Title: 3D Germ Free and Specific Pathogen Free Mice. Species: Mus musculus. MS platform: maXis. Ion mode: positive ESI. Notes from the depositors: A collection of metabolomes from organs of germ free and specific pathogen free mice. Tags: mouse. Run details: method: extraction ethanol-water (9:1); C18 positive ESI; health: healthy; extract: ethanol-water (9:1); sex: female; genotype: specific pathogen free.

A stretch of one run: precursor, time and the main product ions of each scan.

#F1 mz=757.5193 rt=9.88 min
(87.0465,121)
(128.8857,111)
(157.1024,130)
(184.0737,1000)
(184.1585,128)
(185.0782,126)
(186.0761,148)
(186.1222,119)
(187.1242,134)
(215.1380,121)
(216.1509,148)
(273.1855,154)
(274.1807,121)
(288.2434,105)
(291.2311,130)
(326.2427,126)
(330.2764,109)
(389.2445,119)
(447.9398,117)
(471.1924,119)
(567.8293,134)
(583.3475,115)
(612.6624,109)
(613.5529,177)
(614.5586,165)
(686.4165,134)
(725.4325,119)
(755.0471,123)

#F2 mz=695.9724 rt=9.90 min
(87.0428,484)
(114.0923,444)
(145.0880,418)
(167.0237,418)
(175.1300,366)
(184.0721,366)
(197.1168,444)
(200.1232,791)
(204.0308,392)
(204.1342,373)
(217.1809,366)
(219.0569,359)
(229.1409,1000)
(287.1848,392)
(300.7968,399)
(301.2107,751)
(341.1922,412)
(345.2136,444)
(359.2064,386)
(360.1224,379)
(408.2690,373)
(457.2733,405)
(517.0328,373)
(537.3792,386)
(551.3483,405)
(573.3635,379)
(622.6171,529)
(663.4497,392)

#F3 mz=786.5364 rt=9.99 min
(87.0465,121)
(101.0576,104)
(104.1138,93)
(107.9165,85)
(124.0859,376)
(124.9977,98)
(127.1246,90)
(156.1000,104)
(158.9915,122)
(175.1297,245)
(177.1188,93)
(183.9036,108)
(184.0744,1000)
(186.1253,85)
(187.1241,88)
(215.1410,293)
(233.1755,111)
(302.2030,108)
(449.2909,97)
(589.3204,94)
(602.5349,138)
(603.2171,108)
(603.5343,214)
(698.9983,104)
(782.5677,249)
(783.5704,355)
(784.5776,228)
(786.5407,151)

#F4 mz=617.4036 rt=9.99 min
(86.0995,291)
(87.0491,374)
(166.1666,450)
(177.1206,319)
(177.1612,308)
(187.0751,280)
(203.1286,324)
(206.1385,330)
(215.1669,275)
(230.1469,297)
(234.1813,313)
(235.1632,445)
(239.1567,363)
(243.1729,280)
(277.1011,286)
(284.8086,599)
(286.8544,412)
(290.8206,346)
(336.2492,302)
(340.2891,341)
(432.7067,330)
(481.2515,286)
(546.8619,308)
(615.0997,379)
(615.2871,286)
(615.4630,308)
(615.5860,549)
(617.4028,1000)

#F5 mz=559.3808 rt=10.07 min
(135.0026,145)
(137.0637,158)
(137.0963,155)
(141.1619,116)
(147.1160,129)
(151.1431,126)
(163.0504,145)
(185.1311,150)
(187.0374,124)
(215.1295,158)
(238.9728,161)
(251.1421,140)
(263.2556,142)
(277.1513,147)
(284.8196,179)
(285.8156,108)
(292.1141,121)
(344.0993,155)
(361.3233,124)
(371.1607,118)
(373.3007,150)
(376.9197,171)
(465.2528,161)
(511.3716,116)
(524.0310,118)
(536.3478,184)
(557.4172,166)
(559.3813,1000)

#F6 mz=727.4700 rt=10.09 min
(87.0438,61)
(101.0937,31)
(166.0898,33)
(184.0695,43)
(200.1226,112)
(203.1329,67)
(231.1585,28)
(253.8362,38)
(258.1712,35)
(273.1792,34)
(301.1899,30)
(314.7486,29)
(317.2044,32)
(329.1791,28)
(493.0098,36)
(539.3161,30)
(576.6262,37)
(585.5259,56)
(589.5123,35)
(669.5073,28)
(685.2848,35)
(685.4365,1000)
(686.4383,606)
(687.4449,201)
(703.0041,30)
(724.3942,33)
(725.4881,47)
(727.4753,108)

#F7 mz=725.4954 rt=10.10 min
(99.0812,36)
(117.0971,40)
(200.1257,78)
(202.8059,33)
(203.1257,33)
(228.8132,33)
(229.1478,35)
(264.1785,33)
(279.0837,32)
(281.8535,35)
(289.2635,33)
(290.8242,36)
(345.2319,34)
(376.9269,37)
(435.2911,37)
(449.6833,33)
(583.5106,59)
(587.5379,40)
(663.4526,89)
(664.4494,44)
(683.8152,45)
(685.4347,1000)
(685.8348,37)
(686.4397,520)
(687.4412,128)
(687.5992,34)
(688.4126,34)
(703.4468,34)

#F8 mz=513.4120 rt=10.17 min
(81.9238,115)
(107.9703,131)
(164.9211,127)
(175.0719,107)
(228.2361,158)
(235.1284,148)
(243.0645,105)
(256.2646,94)
(265.1356,101)
(277.2105,94)
(280.8797,105)
(296.8312,162)
(309.8134,117)
(313.0193,101)
(318.7959,123)
(336.8001,94)
(337.8003,154)
(343.8186,105)
(363.7905,138)
(371.1691,142)
(382.7885,113)
(388.3271,96)
(445.8049,99)
(447.2457,107)
(469.3152,109)
(511.3304,121)
(511.3983,115)
(513.4102,1000)

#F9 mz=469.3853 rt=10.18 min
(95.0858,77)
(112.1178,110)
(123.1159,67)
(152.9986,75)
(155.0685,88)
(155.0883,63)
(169.0284,65)
(183.0381,93)
(184.8849,109)
(187.0400,102)
(190.1191,96)
(234.0630,95)
(244.1910,102)
(254.2481,54)
(266.2828,68)
(283.1198,82)
(320.1036,86)
(330.1682,95)
(336.8075,68)
(355.1789,65)
(365.9551,77)
(389.3779,51)
(404.7980,96)
(427.1922,63)
(427.2744,68)
(467.2225,107)
(467.3801,74)
(469.3870,1000)

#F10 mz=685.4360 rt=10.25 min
(115.0750,116)
(153.0896,102)
(183.2157,111)
(203.1288,132)
(343.1805,134)
(344.1875,84)
(373.1391,111)
(376.9541,107)
(420.9945,120)
(421.2230,89)
(429.2778,114)
(430.3369,89)
(447.2839,91)
(474.8414,86)
(475.2747,146)
(475.3050,82)
(575.1238,107)
(590.3542,82)
(611.0547,136)
(615.4900,143)
(626.0392,150)
(643.4471,91)
(665.4914,89)
(667.4929,105)
(683.4371,111)
(683.4759,82)
(683.5299,100)
(685.4347,1000)

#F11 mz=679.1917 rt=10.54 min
(80.9479,179)
(115.0730,135)
(118.9758,112)
(142.9383,1000)
(142.9621,160)
(164.9152,130)
(216.9198,114)
(230.8620,122)
(264.8456,385)
(278.1877,109)
(291.2137,158)
(313.1209,149)
(371.8109,124)
(410.2063,112)
(423.7676,152)
(554.8721,147)
(585.5571,118)
(596.3718,143)
(649.6324,114)
(653.4277,137)
(662.6215,116)
(675.4471,253)
(675.9871,154)
(676.4472,187)
(676.9448,122)
(677.0781,118)
(677.3470,112)
(677.4047,360)

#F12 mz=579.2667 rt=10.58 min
(81.0695,169)
(109.0966,123)
(119.0841,113)
(142.9366,94)
(144.9439,113)
(158.9662,107)
(162.9077,125)
(164.9211,1000)
(166.0920,136)
(166.9179,92)
(167.0361,113)
(176.1543,107)
(184.0718,100)
(215.1870,107)
(216.1358,117)
(259.1617,111)
(275.0859,94)
(282.2834,100)
(291.1931,92)
(311.3013,109)
(321.2276,128)
(336.2815,132)
(382.2862,96)
(427.1705,107)
(487.1382,128)
(530.4878,123)
(577.4071,115)
(577.4987,134)

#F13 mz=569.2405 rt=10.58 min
(87.0408,122)
(104.1058,92)
(115.0729,105)
(141.1000,138)
(158.9637,107)
(164.9190,1000)
(184.0745,86)
(200.8963,105)
(283.2814,120)
(299.3051,105)
(299.3463,145)
(301.2892,90)
(310.3340,92)
(311.3152,117)
(311.3399,128)
(328.3438,96)
(332.1351,94)
(343.8474,130)
(357.2527,111)
(371.1632,86)
(379.1291,111)
(427.2321,94)
(509.1022,96)
(511.2709,103)
(527.3562,191)
(566.5734,119)
(567.3642,210)
(567.4396,86)

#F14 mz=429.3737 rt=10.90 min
(90.9799,150)
(91.0533,138)
(107.0883,157)
(151.0798,162)
(157.0953,169)
(158.9620,172)
(159.1174,148)
(163.1133,134)
(165.0915,1000)
(166.0931,134)
(171.1208,181)
(173.0949,148)
(174.1400,179)
(177.0931,785)
(179.1106,255)
(185.8895,150)
(186.1010,153)
(187.1165,356)
(191.1069,370)
(192.0072,141)
(205.1261,239)
(219.1378,229)
(222.0153,186)
(233.1593,157)
(301.2079,153)
(347.2672,174)
(407.2262,131)
(427.3023,585)

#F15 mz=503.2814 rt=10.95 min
(123.1156,78)
(140.0912,109)
(157.8380,91)
(191.0078,101)
(198.1000,70)
(200.1646,109)
(229.1496,81)
(238.2444,123)
(269.9962,89)
(270.9309,109)
(283.2697,115)
(297.2591,107)
(320.9499,72)
(398.2329,117)
(412.2783,72)
(422.9659,87)
(429.2728,78)
(440.1062,68)
(455.2851,89)
(457.2804,147)
(458.2717,83)
(459.2841,91)
(475.2607,72)
(501.3220,109)
(501.3677,83)
(501.4116,121)
(501.4796,119)
(503.2781,1000)

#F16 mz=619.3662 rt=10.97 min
(108.9555,215)
(142.9430,178)
(164.9207,156)
(189.1140,135)
(231.1277,150)
(242.2806,230)
(283.2662,126)
(291.8685,141)
(296.8717,156)
(313.1770,187)
(313.2368,169)
(325.1334,181)
(330.2034,172)
(353.2438,147)
(385.8546,193)
(387.9739,126)
(456.2269,144)
(461.1099,135)
(491.3240,184)
(523.6151,147)
(532.3207,126)
(555.5274,129)
(559.5358,126)
(571.4573,172)
(574.3740,126)
(604.4764,160)
(616.5670,141)
(619.3650,1000)

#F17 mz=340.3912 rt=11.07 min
(79.0596,111)
(133.9762,168)
(163.1437,119)
(184.8898,102)
(221.0791,105)
(268.2611,97)
(271.1535,125)
(296.2911,111)
(340.3899,1000)

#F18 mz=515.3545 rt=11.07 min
(95.0894,128)
(164.9130,105)
(184.8871,140)
(196.0989,128)
(230.0530,138)
(236.2020,115)
(243.9294,110)
(258.0782,113)
(280.1666,148)
(283.2561,105)
(299.1571,140)
(309.8228,113)
(319.7826,108)
(363.8010,143)
(370.8108,153)
(379.7717,128)
(381.8043,158)
(411.2670,178)
(426.7884,123)
(427.8074,138)
(430.3232,140)
(457.9948,130)
(469.3159,143)
(472.4130,110)
(512.5005,135)
(513.3257,120)
(513.4281,168)
(515.3508,1000)

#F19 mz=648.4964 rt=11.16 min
(150.8596,135)
(202.1231,233)
(228.9064,137)
(233.9352,140)
(246.1300,140)
(282.2741,142)
(282.3025,162)
(283.9800,183)
(312.0074,135)
(336.1570,247)
(349.1667,460)
(350.1626,325)
(351.1865,158)
(352.2068,137)
(364.1927,391)
(365.1962,265)
(413.4504,151)
(432.2400,153)
(474.3087,137)
(592.9748,137)
(615.4711,220)
(616.4650,336)
(617.4655,211)
(630.4846,1000)
(630.5650,151)
(631.4854,462)
(645.4984,149)
(646.4153,302)

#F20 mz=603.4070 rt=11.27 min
(101.0815,177)
(115.0751,213)
(117.9610,201)
(140.9064,186)
(159.9301,231)
(195.9988,180)
(204.0928,132)
(204.1382,189)
(227.8695,135)
(242.2838,165)
(244.2432,210)
(259.0594,141)
(309.1272,138)
(312.0454,144)
(340.3694,162)
(349.1982,132)
(404.2293,144)
(469.3378,132)
(476.3142,192)
(519.3211,159)
(528.4572,174)
(557.3704,141)
(557.5065,132)
(567.9323,138)
(588.4321,156)
(601.4554,207)
(601.5349,189)
(603.4020,1000)

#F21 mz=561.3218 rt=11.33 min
(115.0769,111)
(125.1350,123)
(238.1422,161)
(252.1687,154)
(262.9187,121)
(303.1858,126)
(365.3109,114)
(368.9979,145)
(399.2400,116)
(445.0940,163)
(452.9159,109)
(457.2752,111)
(461.4120,135)
(476.4301,145)
(493.2149,133)
(503.2647,116)
(510.2320,130)
(515.3162,199)
(515.3862,114)
(516.3162,133)
(535.2542,147)
(541.4299,111)
(557.7022,171)
(559.3786,595)
(559.4615,118)
(559.5123,637)
(559.6474,149)
(561.3209,1000)

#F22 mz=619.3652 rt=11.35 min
(115.0772,138)
(138.0495,149)
(142.1006,149)
(142.9336,138)
(143.9358,129)
(158.0252,199)
(163.0017,152)
(184.8873,135)
(264.2620,152)
(267.1166,129)
(313.1772,132)
(328.1982,126)
(343.3244,126)
(346.9842,160)
(478.9600,171)
(483.2766,157)
(513.1067,129)
(518.9996,138)
(525.6051,194)
(527.3702,155)
(529.8107,163)
(541.0846,197)
(573.3561,334)
(604.4719,163)
(616.6383,163)
(617.4070,129)
(617.4579,183)
(619.3632,1000)

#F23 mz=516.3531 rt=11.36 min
(90.9779,745)
(162.0566,539)
(184.8961,549)
(203.0463,569)
(203.0689,490)
(203.1766,676)
(209.0726,500)
(214.1009,530)
(236.2328,481)
(250.1029,579)
(284.2743,657)
(285.2706,579)
(319.7936,539)
(323.1295,569)
(325.1659,687)
(347.3694,569)
(361.0691,402)
(412.2702,549)
(416.3690,569)
(469.3080,1000)
(470.3333,431)
(471.3077,559)
(472.3141,471)
(483.3858,392)
(513.3228,598)
(513.4219,539)
(514.4088,745)
(516.3588,912)

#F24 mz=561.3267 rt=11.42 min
(90.9775,142)
(140.0426,102)
(167.1039,106)
(226.9535,104)
(254.9848,108)
(268.8101,102)
(281.2974,115)
(282.2742,152)
(293.2132,100)
(310.3289,117)
(354.9778,88)
(391.1385,100)
(423.3975,110)
(446.8398,94)
(457.2859,121)
(475.2805,117)
(501.2552,115)
(511.2739,92)
(515.3184,92)
(523.2680,121)
(524.6285,121)
(556.9982,92)
(557.1202,94)
(558.3548,90)
(558.8152,127)
(559.3839,285)
(559.5198,746)
(561.3268,1000)

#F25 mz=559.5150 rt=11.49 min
(80.9495,229)
(132.9747,147)
(158.9676,152)
(163.0089,157)
(183.0642,140)
(190.9826,135)
(233.1899,182)
(267.8442,145)
(270.2831,160)
(279.1556,167)
(283.1653,130)
(304.2876,194)
(325.2117,157)
(352.9518,130)
(397.2607,140)
(420.7887,122)
(423.2470,122)
(514.4662,137)
(515.3161,204)
(515.3683,170)
(516.3146,127)
(529.5167,135)
(538.5201,130)
(547.7995,175)
(557.2801,132)
(557.4441,132)
(557.5015,127)
(559.5111,1000)

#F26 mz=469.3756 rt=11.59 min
(90.9865,401)
(133.1011,290)
(155.0112,349)
(162.0512,335)
(174.1183,250)
(180.1447,500)
(208.8945,309)
(235.1251,250)
(257.0987,513)
(285.1598,263)
(287.1844,428)
(301.1686,263)
(302.8302,309)
(310.1627,408)
(335.1890,290)
(337.8108,382)
(399.3405,270)
(401.2256,303)
(411.3384,290)
(411.3908,257)
(413.4052,257)
(425.2420,335)
(425.3896,362)
(427.2489,270)
(467.3376,375)
(467.4579,500)
(467.5439,303)
(469.3766,1000)

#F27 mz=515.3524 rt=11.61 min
(124.0998,111)
(176.1131,120)
(177.1619,144)
(184.8855,133)
(221.1219,102)
(252.9131,120)
(253.8845,118)
(256.2704,231)
(257.2722,131)
(258.2647,122)
(263.8984,113)
(283.2675,135)
(289.8023,127)
(297.1924,133)
(315.1378,118)
(330.1836,111)
(336.8039,120)
(349.1592,187)
(378.9958,111)
(395.1587,131)
(398.7906,118)
(399.2313,104)
(432.0968,122)
(442.3466,107)
(453.8211,187)
(469.3129,107)
(513.4271,113)
(515.3566,1000)

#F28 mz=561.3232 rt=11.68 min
(90.9680,217)
(125.0937,160)
(162.0495,125)
(193.0885,158)
(211.0413,125)
(220.8705,125)
(226.1156,147)
(226.9536,155)
(262.2506,133)
(264.2712,253)
(265.2939,120)
(272.1838,133)
(282.2715,155)
(283.2844,160)
(310.3041,223)
(328.1637,182)
(329.2125,236)
(341.2040,149)
(354.0306,136)
(419.1988,122)
(420.1884,174)
(515.3199,196)
(517.3270,144)
(548.4129,141)
(549.4095,155)
(559.3790,872)
(559.5181,883)
(561.3246,1000)

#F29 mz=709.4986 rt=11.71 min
(90.9793,111)
(176.9315,106)
(249.1302,113)
(301.0697,106)
(371.1150,120)
(405.2467,106)
(439.2200,122)
(489.3673,109)
(499.0050,109)
(540.2269,113)
(568.1572,113)
(607.3954,141)
(607.5129,106)
(641.4075,122)
(641.5131,1000)
(641.6061,238)
(642.5168,310)
(643.5134,293)
(643.6649,111)
(644.5377,129)
(657.7563,113)
(663.4597,185)
(678.9490,125)
(687.4910,132)
(705.7910,150)
(706.1396,150)
(707.4743,286)
(707.6424,148)

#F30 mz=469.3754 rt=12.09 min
(98.9777,294)
(124.0122,306)
(125.1282,294)
(134.0195,371)
(135.0177,341)
(161.0198,506)
(169.0764,341)
(176.0649,523)
(178.9054,141)
(184.9783,318)
(195.8032,188)
(202.1145,318)
(203.0591,188)
(226.9453,259)
(231.0906,335)
(252.1178,265)
(256.8171,271)
(287.1689,1000)
(288.1808,247)
(296.9905,224)
(341.2229,141)
(368.1540,229)
(399.0924,135)
(409.2307,229)
(409.3755,241)
(413.2255,200)
(467.3312,294)
(469.3743,494)

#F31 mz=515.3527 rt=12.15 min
(123.0404,80)
(148.9776,80)
(154.9986,76)
(176.0675,119)
(219.0560,101)
(226.8920,103)
(237.1437,96)
(245.9451,76)
(257.2608,151)
(261.0721,85)
(283.2759,121)
(289.2997,106)
(298.0439,81)
(311.1782,85)
(318.8082,80)
(355.1588,104)
(371.2164,86)
(377.2614,78)
(408.8258,76)
(426.7962,86)
(427.2588,98)
(431.2140,83)
(445.7993,80)
(449.1928,88)
(470.3195,80)
(513.4102,121)
(513.4727,116)
(515.3495,1000)

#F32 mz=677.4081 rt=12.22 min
(134.0221,162)
(136.0062,118)
(146.9200,152)
(148.9800,138)
(149.0941,130)
(155.1124,145)
(158.9717,138)
(200.9778,157)
(216.9265,111)
(222.1146,162)
(230.9945,145)
(234.9783,114)
(238.9563,114)
(240.9640,128)
(242.0730,123)
(255.0179,118)
(256.9484,142)
(268.1958,179)
(324.8929,126)
(429.2802,229)
(481.2589,111)
(495.3235,116)
(496.2618,205)
(623.3984,169)
(638.0103,142)
(652.9641,188)
(675.4432,142)
(677.4067,1000)

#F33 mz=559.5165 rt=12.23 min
(80.9489,159)
(96.9223,137)
(123.1179,106)
(133.0530,141)
(134.9999,128)
(156.0376,101)
(158.9639,101)
(162.9966,126)
(184.8954,123)
(226.9507,238)
(228.9451,117)
(231.0645,119)
(284.8210,161)
(287.0091,156)
(295.0834,115)
(298.0308,97)
(310.8493,152)
(344.8030,99)
(352.7996,101)
(358.2418,134)
(411.2821,115)
(431.8550,132)
(440.0646,137)
(457.2621,141)
(481.3864,115)
(515.3142,262)
(539.9525,112)
(559.5168,1000)

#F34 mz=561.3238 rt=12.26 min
(90.9752,136)
(90.9885,193)
(99.0830,129)
(162.0574,143)
(162.9917,141)
(164.0313,152)
(166.0999,131)
(194.9984,174)
(218.9272,131)
(277.9025,129)
(309.8934,133)
(310.3062,133)
(354.9799,124)
(358.8556,143)
(393.2129,138)
(435.3820,160)
(437.2172,119)
(495.7408,155)
(497.3886,160)
(515.3148,271)
(515.4648,126)
(547.6291,131)
(559.1934,121)
(559.3858,750)
(559.5176,1000)
(559.5906,119)
(559.6636,141)
(561.3256,786)

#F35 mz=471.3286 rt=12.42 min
(90.9773,129)
(141.9754,92)
(151.1088,76)
(162.9868,143)
(174.0452,98)
(188.9943,61)
(191.0330,76)
(207.0259,143)
(223.1002,61)
(238.9081,74)
(253.0420,108)
(258.9256,94)
(258.9736,65)
(268.8255,63)
(287.1646,80)
(287.2286,108)
(317.2046,92)
(325.9485,94)
(377.1703,65)
(389.0368,59)
(400.1760,57)
(403.0921,47)
(426.7323,63)
(428.9608,63)
(469.3820,123)
(471.3311,1000)

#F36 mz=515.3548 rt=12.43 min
(82.9454,125)
(106.0498,149)
(133.0028,113)
(134.0181,139)
(144.9326,100)
(165.0055,136)
(183.0623,97)
(184.8850,117)
(200.8546,102)
(203.0807,145)
(226.9544,119)
(243.9332,121)
(244.8469,100)
(246.9572,108)
(256.2650,141)
(265.9327,100)
(273.1581,149)
(287.1174,95)
(308.7995,123)
(329.1143,115)
(335.0442,106)
(363.8022,95)
(374.4574,143)
(445.3689,171)
(512.3832,97)
(513.3400,216)
(513.4214,154)
(515.3552,1000)

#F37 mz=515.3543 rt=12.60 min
(82.9436,113)
(90.9768,109)
(135.0002,123)
(167.8418,79)
(176.0647,115)
(204.1871,111)
(216.1160,134)
(216.9350,155)
(242.8417,123)
(243.7409,106)
(253.0484,129)
(262.8589,83)
(282.9160,134)
(318.7857,125)
(332.8611,90)
(336.8004,83)
(343.8301,123)
(347.2592,106)
(377.1705,102)
(389.0135,98)
(400.2318,136)
(455.1591,100)
(460.0876,86)
(469.3139,278)
(469.3424,134)
(513.3467,90)
(513.4243,102)
(515.3557,1000)

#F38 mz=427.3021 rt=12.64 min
(121.0973,105)
(132.9891,260)
(156.9730,120)
(162.9995,151)
(167.0058,113)
(190.1192,62)
(226.9485,254)
(229.1923,177)
(303.1908,115)
(323.6736,80)
(324.3284,80)
(337.1506,87)
(360.9982,62)
(403.8508,91)
(411.2749,68)
(424.7226,52)
(425.2061,103)
(425.3603,113)
(427.3031,1000)

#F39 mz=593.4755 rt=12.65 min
(83.0903,408)
(158.9592,352)
(202.1203,296)
(216.9115,268)
(217.1461,274)
(217.9169,296)
(226.9588,693)
(254.9841,447)
(313.2061,279)
(314.2729,324)
(339.9120,290)
(385.2547,301)
(386.1995,285)
(423.1959,279)
(435.3080,313)
(453.8198,318)
(519.3768,307)
(540.3879,268)
(550.4340,290)
(553.3713,279)
(553.4601,318)
(559.3541,285)
(567.3845,279)
(576.4360,910)
(576.5884,285)
(578.5135,268)
(591.3643,274)
(593.4720,1000)

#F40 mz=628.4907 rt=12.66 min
(82.9455,60)
(135.0003,49)
(184.8878,50)
(203.0639,52)
(203.1432,58)
(218.9247,55)
(273.1550,65)
(287.8085,55)
(288.9495,50)
(300.9626,52)
(301.7355,63)
(326.3221,64)
(341.0272,53)
(355.0818,52)
(552.8246,56)
(560.0081,55)
(560.5027,1000)
(560.5930,50)
(561.3260,57)
(561.5031,267)
(561.6411,105)
(562.3956,51)
(563.5134,63)
(625.3137,57)
(625.5676,113)
(625.8954,54)
(626.5688,93)
(626.6197,65)

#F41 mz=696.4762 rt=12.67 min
(117.0886,93)
(120.0061,115)
(131.0296,107)
(137.1335,80)
(175.1301,100)
(202.9619,127)
(203.1488,102)
(224.8645,111)
(226.9564,111)
(229.1413,82)
(366.0277,95)
(400.2598,93)
(418.1650,102)
(437.2347,95)
(439.2863,95)
(509.4764,140)
(524.0401,78)
(525.3788,100)
(560.5007,1000)
(560.8222,78)
(561.5058,213)
(586.9883,118)
(621.4128,100)
(633.4124,80)
(633.8327,91)
(692.4738,116)
(693.4481,144)
(693.5720,82)

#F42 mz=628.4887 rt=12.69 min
(101.0659,52)
(115.0798,42)
(117.0543,53)
(137.0591,33)
(154.8881,43)
(228.9248,32)
(245.9527,37)
(300.0737,39)
(350.3446,42)
(516.3015,32)
(525.4930,40)
(527.3630,48)
(554.6446,33)
(559.3360,33)
(560.1355,40)
(560.2061,41)
(560.5033,1000)
(560.8838,37)
(561.5060,466)
(561.7484,40)
(562.5093,100)
(563.5094,67)
(565.4644,45)
(571.1177,32)
(582.4799,34)
(625.5626,68)
(626.5597,60)
(626.8959,42)

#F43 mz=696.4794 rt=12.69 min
(87.0467,127)
(158.9644,118)
(162.9921,84)
(255.1495,84)
(280.1678,81)
(339.2787,108)
(359.1842,84)
(382.8438,89)
(387.7563,73)
(419.2838,89)
(423.2946,81)
(458.3074,76)
(461.2954,94)
(476.4896,81)
(496.3752,79)
(527.1120,86)
(560.5043,1000)
(560.5935,94)
(561.2040,84)
(561.5050,593)
(562.5065,86)
(564.5713,99)
(624.9016,108)
(650.4101,108)
(651.5919,91)
(675.4469,79)
(693.4529,98)
(693.5870,89)

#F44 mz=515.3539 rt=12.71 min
(82.9456,102)
(177.0930,92)
(179.0719,114)
(208.9414,112)
(222.7534,80)
(247.1889,74)
(256.2628,108)
(269.0413,127)
(282.2882,90)
(284.2689,92)
(318.7889,94)
(327.0843,94)
(336.8302,106)
(369.2603,92)
(381.7986,78)
(409.9626,86)
(411.2556,88)
(446.2723,80)
(457.3678,112)
(469.3093,74)
(469.3529,194)
(471.3188,76)
(477.2409,110)
(504.7858,110)
(512.3752,90)
(513.3391,102)
(513.4941,117)
(515.3552,1000)

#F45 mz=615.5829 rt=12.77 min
(80.9448,132)
(118.9765,167)
(132.1016,146)
(172.0350,129)
(176.0710,122)
(200.1236,132)
(216.9240,139)
(252.9639,134)
(270.1318,136)
(343.0098,134)
(370.2089,122)
(380.8598,163)
(380.9956,139)
(393.0163,129)
(465.7560,134)
(484.2501,151)
(543.0039,122)
(545.5035,182)
(560.5062,1000)
(560.6357,163)
(561.4974,275)
(572.1124,129)
(583.8542,151)
(595.4097,148)
(603.4644,146)
(612.4654,184)
(613.5682,124)
(615.5801,426)

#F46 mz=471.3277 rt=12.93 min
(90.9749,93)
(133.0110,95)
(161.0175,127)
(177.0678,86)
(184.8866,86)
(204.9877,89)
(224.9138,82)
(231.0546,125)
(275.1280,84)
(279.7568,71)
(315.3009,119)
(331.1893,91)
(335.1151,69)
(363.2090,80)
(401.2043,78)
(404.9678,140)
(412.9957,89)
(469.3364,89)
(469.3746,110)
(471.3265,1000)

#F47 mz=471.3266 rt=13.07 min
(138.0608,100)
(176.0589,89)
(189.1109,135)
(204.1462,87)
(242.2863,102)
(287.1227,91)
(323.7686,56)
(411.1881,62)
(428.3125,81)
(443.2926,125)
(454.2410,52)
(469.3083,81)
(469.3752,239)
(471.3295,1000)

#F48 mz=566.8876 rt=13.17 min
(49.0534,95)
(91.9780,95)
(113.9605,120)
(134.0454,114)
(150.0986,110)
(158.9656,492)
(159.9653,112)
(166.1024,92)
(174.0685,88)
(175.0349,140)
(176.0621,93)
(176.9759,103)
(185.1280,88)
(202.9982,95)
(206.8883,92)
(226.8764,93)
(226.9508,1000)
(226.9904,118)
(227.9566,99)
(260.9699,90)
(281.2993,107)
(310.2993,99)
(320.8575,127)
(339.1384,93)
(341.1952,97)
(362.9376,95)
(425.4471,103)
(511.4287,108)

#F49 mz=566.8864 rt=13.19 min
(90.9768,402)
(158.9646,708)
(190.9224,74)
(224.2618,101)
(226.9515,1000)
(227.9554,88)
(229.9897,69)
(230.0379,94)
(230.9644,76)
(252.8830,109)
(260.8860,73)
(282.8313,78)
(283.0352,98)
(294.9225,79)
(330.8501,99)
(336.7991,74)
(338.3367,81)
(362.9212,84)
(373.2032,102)
(425.3891,89)
(426.4106,135)
(437.2745,93)
(465.2123,74)
(496.4127,76)
(497.2856,104)
(564.3437,106)
(565.1403,71)
(565.3813,76)
